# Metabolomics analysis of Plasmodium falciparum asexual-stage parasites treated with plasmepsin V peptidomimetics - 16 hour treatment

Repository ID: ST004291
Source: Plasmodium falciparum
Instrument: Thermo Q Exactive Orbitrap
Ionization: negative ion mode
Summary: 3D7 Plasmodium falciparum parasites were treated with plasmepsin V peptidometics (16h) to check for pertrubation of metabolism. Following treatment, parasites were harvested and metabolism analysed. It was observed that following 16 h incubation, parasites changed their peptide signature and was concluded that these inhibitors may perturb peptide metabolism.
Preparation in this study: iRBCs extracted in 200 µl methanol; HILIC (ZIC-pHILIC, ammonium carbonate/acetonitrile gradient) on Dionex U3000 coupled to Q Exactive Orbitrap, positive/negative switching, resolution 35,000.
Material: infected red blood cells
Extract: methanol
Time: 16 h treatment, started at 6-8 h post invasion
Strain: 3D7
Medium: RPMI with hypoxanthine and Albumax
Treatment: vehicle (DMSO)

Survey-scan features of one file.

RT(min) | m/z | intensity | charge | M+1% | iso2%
28.17 | 513.831 | 1.6e5 | - | - | -
28.17 | 601.258 | 1.4e5 | - | - | -
28.17 | 284.268 | 1.3e5 | - | - | -
28.18 | 232.044 | 2.3e5 | - | - | -
28.18 | 225.117 | 1.5e5 | - | - | -
28.18 | 188.948 | 6.2e4 | - | - | -
28.18 | 122.972 | 5.6e4 | - | - | -
28.20 | 778.525 | 1.9e5 | - | - | -
28.20 | 966.671 | 1.6e5 | - | - | -
28.20 | 739.360 | 1.1e5 | - | - | -
28.20 | 112.833 | 1.1e5 | - | - | -
28.20 | 341.270 | 5.1e4 | - | - | -
28.21 | 845.466 | 3.3e5 | - | - | -
28.21 | 784.467 | 2.4e5 | - | - | -
28.21 | 125.900 | 1.5e5 | - | - | -
28.21 | 725.259 | 1.0e5 | - | - | -
28.23 | 867.445 | 1.3e5 | - | - | -
28.23 | 481.332 | 1.1e5 | - | - | -
28.23 | 225.142 | 1.1e5 | - | - | -
28.23 | 497.307 | 5.0e4 | - | - | -
28.24 | 313.164 | 1.5e5 | - | - | -
28.24 | 225.191 | 1.4e5 | - | - | -
28.24 | 663.258 | 1.2e5 | - | - | -
28.24 | 269.212 | 6.1e4 | - | - | -
28.24 | 241.072 | 4.9e4 | - | - | -
28.26 | 722.466 | 1.1e5 | - | - | -
28.26 | 185.155 | 6.3e4 | - | - | -
28.26 | 487.270 | 5.2e4 | - | - | -
28.27 | 451.223 | 1.8e5 | - | - | -
28.27 | 603.157 | 1.0e5 | - | - | -
28.27 | 512.345 | 8.8e4 | - | - | -
28.27 | 163.113 | 4.9e4 | - | - | -
28.29 | 225.198 | 1.9e5 | - | - | -
28.29 | 513.457 | 9.6e4 | - | - | -
28.29 | 645.147 | 8.7e4 | - | - | -
28.29 | 623.240 | 8.3e4 | - | - | -
28.29 | 853.208 | 8.2e4 | - | - | -
28.29 | 219.175 | 8.0e4 | - | - | -
28.30 | 137.941 | 1.5e5 | - | - | -
28.30 | 889.428 | 7.7e4 | - | - | -
28.35 | 248.973 | 9.4e4 | - | - | -
28.35 | 103.015 | 7.3e4 | - | - | -
28.35 | 130.087 | 6.2e4 | - | - | -
28.35 | 614.146 | 5.2e4 | - | - | -
28.37 | 656.139 | 1.1e5 | - | - | -
28.37 | 740.122 | 7.2e4 | - | - | -
28.37 | 667.130 | 6.8e4 | - | - | -
28.37 | 793.104 | 5.3e4 | - | - | -
28.38 | 652.788 | 1.3e5 | - | - | -
28.38 | 167.058 | 5.8e4 | - | - | -
28.40 | 170.028 | 1.0e5 | - | - | -
28.40 | 227.130 | 5.7e4 | - | - | -
28.40 | 129.092 | 5.0e4 | - | - | -
28.41 | 126.905 | 5.1e4 | - | - | -
28.46 | 229.109 | 2.2e5 | - | - | -
28.46 | 144.111 | 4.8e4 | - | - | -
28.48 | 313.918 | 5.5e4 | - | - | -
28.48 | 325.904 | 5.2e4 | - | - | -
28.49 | 118.041 | 7.6e4 | - | - | -
28.49 | 120.045 | 6.4e4 | - | - | -
28.49 | 312.011 | 5.6e4 | - | - | -
28.49 | 117.929 | 5.5e4 | - | - | -
28.49 | 758.767 | 5.4e4 | - | - | -
28.51 | 291.895 | 6.2e4 | - | - | -
28.56 | 163.051 | 8.9e4 | - | - | -
28.56 | 643.797 | 5.3e4 | - | - | -
28.57 | 276.110 | 1.1e5 | - | - | -
28.60 | 165.031 | 9.5e4 | - | - | -
28.62 | 789.406 | 5.0e4 | - | - | -
28.64 | 732.094 | 5.7e4 | - | - | -
28.67 | 860.049 | 5.5e4 | - | - | -
28.69 | 164.035 | 1.5e5 | - | - | -
28.69 | 599.833 | 5.6e4 | - | - | -
28.69 | 580.813 | 5.2e4 | - | - | -
28.70 | 348.022 | 6.9e4 | - | - | -
28.72 | 326.188 | 5.0e4 | - | - | -
28.73 | 216.994 | 7.9e4 | - | - | -
28.73 | 146.025 | 7.1e4 | - | - | -
28.73 | 218.991 | 6.0e4 | - | - | -
28.75 | 303.037 | 2.9e5 | 1 | 17 | -
28.75 | 747.790 | 6.5e4 | - | - | -
28.78 | 220.147 | 5.0e4 | - | - | -
28.83 | 749.764 | 8.5e4 | - | - | -
28.83 | 873.380 | 5.2e4 | - | - | -
28.85 | 129.056 | 5.7e4 | - | - | -
28.91 | 193.123 | 4.9e4 | - | - | -
28.93 | 630.835 | 5.3e4 | - | - | -
28.98 | 633.297 | 6.1e4 | - | - | -
28.99 | 719.765 | 9.0e4 | - | - | -
28.99 | 833.744 | 7.2e4 | - | - | -
28.99 | 1116.640 | 6.1e4 | - | - | -
29.01 | 193.051 | 5.6e4 | - | - | -
29.04 | 580.814 | 5.3e4 | - | - | -
29.06 | 150.002 | 2.2e5 | - | - | -
29.08 | 736.799 | 9.0e4 | - | - | -
29.08 | 898.212 | 4.9e4 | - | - | -
29.09 | 504.860 | 5.5e4 | - | - | -
29.11 | 193.123 | 4.8e4 | - | - | -
29.14 | 137.036 | 8.8e4 | - | - | -
29.17 | 758.769 | 7.2e4 | - | - | -
29.17 | 683.773 | 4.8e4 | - | - | -
29.21 | 813.736 | 6.1e4 | - | - | -
29.21 | 599.833 | 4.9e4 | - | - | -
29.22 | 767.416 | 8.6e4 | - | - | -
29.22 | 845.229 | 5.1e4 | - | - | -
29.29 | 792.245 | 5.8e4 | - | - | -
29.30 | 769.772 | 6.4e4 | - | - | -
29.34 | 931.193 | 4.9e4 | - | - | -
29.39 | 101.981 | 4.8e4 | - | - | -
29.40 | 196.019 | 7.3e4 | - | - | -
29.40 | 738.112 | 5.4e4 | - | - | -
29.42 | 864.733 | 6.2e4 | - | - | -
29.47 | 599.833 | 6.2e4 | - | - | -
29.47 | 124.972 | 5.5e4 | - | - | -
29.47 | 236.105 | 4.9e4 | - | - | -
29.48 | 838.060 | 7.1e4 | - | - | -
29.48 | 149.018 | 6.2e4 | - | - | -
29.50 | 864.724 | 8.0e4 | - | - | -
29.50 | 420.878 | 6.5e4 | - | - | -
29.50 | 381.203 | 5.0e4 | - | - | -
29.52 | 495.841 | 7.7e4 | - | - | -
29.53 | 855.728 | 7.0e4 | - | - | -
29.53 | 944.027 | 4.9e4 | - | - | -
29.55 | 758.778 | 7.6e4 | - | - | -
29.55 | 825.228 | 6.0e4 | - | - | -
29.56 | 1142.620 | 6.2e4 | - | - | -
29.56 | 895.369 | 5.4e4 | - | - | -
29.63 | 730.790 | 5.1e4 | - | - | -
29.65 | 666.781 | 4.9e4 | - | - | -
29.68 | 772.247 | 6.9e4 | - | - | -
29.68 | 1089.636 | 5.3e4 | - | - | -
29.70 | 683.819 | 5.3e4 | - | - | -
29.70 | 580.815 | 5.1e4 | - | - | -
29.70 | 504.860 | 5.0e4 | - | - | -
29.71 | 898.209 | 4.9e4 | - | - | -
29.73 | 825.228 | 7.2e4 | - | - | -
29.73 | 739.762 | 6.4e4 | - | - | -
29.73 | 121.030 | 5.7e4 | - | - | -
29.78 | 758.771 | 8.1e4 | - | - | -
29.78 | 878.211 | 5.8e4 | - | - | -
29.79 | 800.773 | 6.6e4 | - | - | -
29.81 | 489.303 | 5.1e4 | - | - | -
29.82 | 746.755 | 5.3e4 | - | - | -
29.84 | 780.762 | 1.1e5 | - | - | -
29.84 | 767.417 | 9.1e4 | - | - | -
29.86 | 739.262 | 6.9e4 | - | - | -
29.89 | 966.015 | 6.7e4 | - | - | -
29.89 | 508.836 | 6.1e4 | - | - | -
29.92 | 648.118 | 5.4e4 | - | - | -
29.94 | 822.755 | 6.9e4 | - | - | -
29.97 | 895.370 | 7.3e4 | - | - | -
30.00 | 105.936 | 5.0e4 | - | - | -
30.02 | 1142.617 | 8.4e4 | - | - | -
30.02 | 599.833 | 6.2e4 | - | - | -
30.02 | 188.922 | 5.4e4 | - | - | -
30.04 | 702.792 | 6.4e4 | - | - | -
30.04 | 100.979 | 5.3e4 | - | - | -
30.05 | 312.172 | 4.9e4 | - | - | -
30.07 | 1001.333 | 5.8e4 | - | - | -
30.07 | 853.755 | 5.4e4 | - | - | -
30.10 | 882.782 | 5.2e4 | - | - | -
30.12 | 758.779 | 1.2e5 | - | - | -
30.12 | 495.842 | 1.0e5 | - | - | -
30.12 | 641.825 | 6.9e4 | - | - | -
30.18 | 817.400 | 6.6e4 | - | - | -
30.20 | 683.818 | 7.4e4 | - | - | -
30.22 | 972.683 | 4.9e4 | - | - | -
30.23 | 580.315 | 7.4e4 | - | - | -
30.25 | 792.746 | 5.3e4 | - | - | -
30.25 | 820.780 | 4.8e4 | - | - | -
30.31 | 188.906 | 5.4e4 | - | - | -
30.33 | 641.825 | 6.6e4 | - | - | -
30.33 | 730.785 | 5.8e4 | - | - | -
30.34 | 716.790 | 8.8e4 | - | - | -
30.34 | 724.772 | 6.6e4 | - | - | -
30.38 | 661.453 | 5.0e4 | - | - | -
30.39 | 580.816 | 6.9e4 | - | - | -
30.39 | 100.979 | 5.3e4 | - | - | -
30.39 | 738.112 | 5.1e4 | - | - | -
30.39 | 1037.658 | 5.0e4 | - | - | -
30.41 | 739.763 | 5.8e4 | - | - | -
30.43 | 864.731 | 7.0e4 | - | - | -
30.43 | 845.230 | 6.7e4 | - | - | -
30.44 | 746.756 | 7.0e4 | - | - | -
30.44 | 789.784 | 5.1e4 | - | - | -
30.46 | 820.783 | 5.3e4 | - | - | -
30.46 | 944.026 | 5.3e4 | - | - | -
30.47 | 683.819 | 6.6e4 | - | - | -
30.51 | 504.859 | 6.5e4 | - | - | -
30.51 | 898.210 | 6.3e4 | - | - | -
30.51 | 878.212 | 5.1e4 | - | - | -
30.52 | 736.799 | 1.1e5 | - | - | -
30.52 | 754.420 | 5.3e4 | - | - | -
30.54 | 420.877 | 6.6e4 | - | - | -
30.54 | 895.369 | 5.8e4 | - | - | -
30.54 | 485.854 | 5.4e4 | - | - | -
30.56 | 451.878 | 5.2e4 | - | - | -
30.56 | 100.979 | 4.9e4 | - | - | -
30.57 | 114.936 | 2.1e5 | - | - | -
30.57 | 758.767 | 7.1e4 | - | - | -
30.60 | 792.245 | 6.3e4 | - | - | -
30.60 | 1056.650 | 6.0e4 | - | - | -
30.62 | 130.087 | 5.7e4 | - | - | -
30.64 | 599.834 | 6.8e4 | - | - | -
30.65 | 1001.332 | 7.5e4 | - | - | -
30.65 | 683.773 | 5.3e4 | - | - | -
30.65 | 91.022 | 4.9e4 | - | - | -
30.67 | 100.974 | 7.9e4 | - | - | -
30.67 | 100.997 | 6.8e4 | - | - | -
30.67 | 122.952 | 6.8e4 | - | - | -
30.67 | 228.894 | 6.4e4 | - | - | -
30.67 | 122.984 | 5.3e4 | - | - | -
30.67 | 228.976 | 5.2e4 | - | - | -
30.69 | 119.050 | 5.8e4 | - | - | -
30.69 | 817.399 | 5.4e4 | - | - | -
30.69 | 820.781 | 4.9e4 | - | - | -
30.69 | 845.733 | 4.8e4 | - | - | -
30.70 | 655.290 | 6.1e4 | - | - | -
30.70 | 939.705 | 5.8e4 | - | - | -
30.75 | 652.789 | 8.2e4 | - | - | -
30.77 | 727.779 | 7.3e4 | - | - | -
30.78 | 193.051 | 5.9e4 | - | - | -
30.78 | 1001.336 | 5.3e4 | - | - | -
30.80 | 652.820 | 6.7e4 | - | - | -
30.82 | 724.774 | 6.1e4 | - | - | -
30.82 | 754.421 | 5.2e4 | - | - | -
30.83 | 114.936 | 2.1e5 | - | - | -
30.83 | 633.298 | 5.9e4 | - | - | -
30.83 | 1120.637 | 5.0e4 | - | - | -
30.86 | 822.752 | 8.0e4 | - | - | -
30.86 | 144.111 | 5.6e4 | - | - | -
30.86 | 719.097 | 5.5e4 | - | - | -
30.88 | 738.111 | 7.6e4 | - | - | -
30.88 | 630.834 | 6.0e4 | - | - | -
30.88 | 878.211 | 5.4e4 | - | - | -
30.91 | 833.744 | 9.8e4 | - | - | -
30.91 | 736.800 | 9.0e4 | - | - | -
30.91 | 442.863 | 8.5e4 | - | - | -
30.91 | 557.842 | 7.6e4 | - | - | -
30.91 | 666.782 | 6.3e4 | - | - | -
30.91 | 746.755 | 6.0e4 | - | - | -
30.91 | 917.728 | 5.7e4 | - | - | -
30.91 | 792.745 | 4.9e4 | - | - | -
30.93 | 122.958 | 5.5e4 | - | - | -
30.93 | 710.120 | 5.2e4 | - | - | -
30.95 | 100.978 | 6.1e4 | - | - | -
30.96 | 813.736 | 1.0e5 | - | - | -
30.96 | 730.786 | 6.3e4 | - | - | -
30.96 | 772.748 | 6.1e4 | - | - | -
30.96 | 580.815 | 5.0e4 | - | - | -
30.98 | 122.958 | 5.5e4 | - | - | -
30.99 | 842.764 | 5.6e4 | - | - | -
30.99 | 1078.647 | 5.2e4 | - | - | -
31.01 | 944.022 | 6.3e4 | - | - | -
31.03 | 716.790 | 9.7e4 | - | - | -
31.04 | 1001.334 | 8.8e4 | - | - | -
31.04 | 516.332 | 5.1e4 | - | - | -
31.06 | 838.060 | 9.7e4 | - | - | -
31.06 | 1049.985 | 6.2e4 | - | - | -
31.06 | 185.112 | 5.6e4 | - | - | -
31.06 | 909.710 | 4.9e4 | - | - | -
31.07 | 655.292 | 6.7e4 | - | - | -
31.11 | 188.957 | 7.0e4 | - | - | -
31.12 | 705.800 | 8.3e4 | - | - | -
31.12 | 648.119 | 6.5e4 | - | - | -
31.12 | 919.699 | 4.9e4 | - | - | -
31.14 | 800.774 | 7.4e4 | - | - | -
31.14 | 730.785 | 6.3e4 | - | - | -
31.14 | 297.153 | 5.5e4 | - | - | -
31.16 | 898.710 | 4.8e4 | - | - | -
31.17 | 641.825 | 6.1e4 | - | - | -
31.17 | 732.429 | 5.3e4 | - | - | -
31.17 | 633.298 | 5.2e4 | - | - | -
31.19 | 666.281 | 1.1e5 | - | - | -
31.19 | 614.802 | 7.0e4 | - | - | -
31.20 | 100.979 | 6.2e4 | - | - | -
31.20 | 122.958 | 5.5e4 | - | - | -
31.22 | 966.016 | 6.2e4 | - | - | -
31.22 | 1120.632 | 6.0e4 | - | - | -
31.22 | 188.925 | 5.0e4 | - | - | -
31.24 | 817.400 | 5.0e4 | - | - | -
31.25 | 931.192 | 6.6e4 | - | - | -
31.25 | 122.977 | 5.7e4 | - | - | -
31.25 | 100.996 | 5.3e4 | - | - | -
31.27 | 972.685 | 5.7e4 | - | - | -
31.27 | 100.993 | 5.2e4 | - | - | -
31.29 | 250.037 | 6.1e4 | - | - | -
31.30 | 864.732 | 9.4e4 | - | - | -
31.32 | 758.768 | 8.1e4 | - | - | -
31.32 | 325.904 | 6.8e4 | - | - | -
31.33 | 661.450 | 8.3e4 | - | - | -
31.33 | 1056.652 | 6.5e4 | - | - | -
31.33 | 853.755 | 6.4e4 | - | - | -
31.33 | 122.958 | 5.5e4 | - | - | -
31.35 | 864.728 | 8.3e4 | - | - | -
31.37 | 100.979 | 6.3e4 | - | - | -
31.37 | 919.700 | 5.5e4 | - | - | -
31.37 | 714.818 | 4.9e4 | - | - | -
31.38 | 91.022 | 5.2e4 | - | - | -
31.38 | 725.810 | 4.9e4 | - | - | -
31.40 | 860.049 | 1.2e5 | - | - | -
31.41 | 613.299 | 1.2e5 | - | - | -
31.41 | 833.745 | 8.6e4 | - | - | -
31.41 | 648.119 | 7.6e4 | - | - | -
31.41 | 485.854 | 6.3e4 | - | - | -
31.41 | 783.463 | 5.0e4 | - | - | -
31.41 | 984.175 | 5.0e4 | - | - | -
31.43 | 420.877 | 8.2e4 | - | - | -
31.43 | 130.087 | 5.4e4 | - | - | -
31.43 | 1037.157 | 5.0e4 | - | - | -
31.45 | 1142.618 | 7.2e4 | - | - | -
31.48 | 683.773 | 5.0e4 | - | - | -
31.49 | 473.859 | 1.5e5 | - | - | -
31.49 | 504.860 | 6.4e4 | - | - | -
31.49 | 560.817 | 5.3e4 | - | - | -
31.51 | 122.977 | 6.2e4 | - | - | -
31.51 | 1120.631 | 5.0e4 | - | - | -
31.51 | 732.428 | 5.0e4 | - | - | -
31.53 | 736.799 | 8.8e4 | - | - | -
31.53 | 825.229 | 7.0e4 | - | - | -
31.54 | 580.815 | 7.5e4 | - | - | -
31.54 | 652.791 | 6.4e4 | - | - | -
31.54 | 100.996 | 6.0e4 | - | - | -
31.54 | 100.973 | 5.7e4 | - | - | -
31.56 | 495.841 | 1.1e5 | - | - | -
31.56 | 442.863 | 8.8e4 | - | - | -
31.56 | 724.776 | 7.2e4 | - | - | -
31.56 | 100.992 | 5.2e4 | - | - | -
31.59 | 599.833 | 9.1e4 | - | - | -
31.59 | 683.819 | 6.5e4 | - | - | -
31.59 | 630.835 | 5.6e4 | - | - | -
31.59 | 122.951 | 5.1e4 | - | - | -
31.59 | 633.798 | 5.0e4 | - | - | -
31.61 | 758.780 | 9.5e4 | - | - | -
31.61 | 772.748 | 6.5e4 | - | - | -
31.62 | 845.228 | 7.9e4 | - | - | -
31.62 | 188.907 | 7.2e4 | - | - | -
31.62 | 188.962 | 5.5e4 | - | - | -
31.74 | 825.228 | 6.2e4 | - | - | -
31.74 | 100.979 | 6.1e4 | - | - | -
31.75 | 188.925 | 7.3e4 | - | - | -
31.75 | 548.825 | 5.5e4 | - | - | -
31.77 | 864.737 | 9.2e4 | - | - | -
31.77 | 822.754 | 7.4e4 | - | - | -
31.77 | 727.780 | 5.9e4 | - | - | -
31.79 | 774.750 | 6.2e4 | - | - | -
31.83 | 1071.982 | 6.4e4 | - | - | -
31.83 | 100.978 | 5.2e4 | - | - | -
31.88 | 792.747 | 5.2e4 | - | - | -
31.91 | 683.773 | 6.7e4 | - | - | -
31.91 | 724.775 | 5.9e4 | - | - | -
31.91 | 100.973 | 5.0e4 | - | - | -
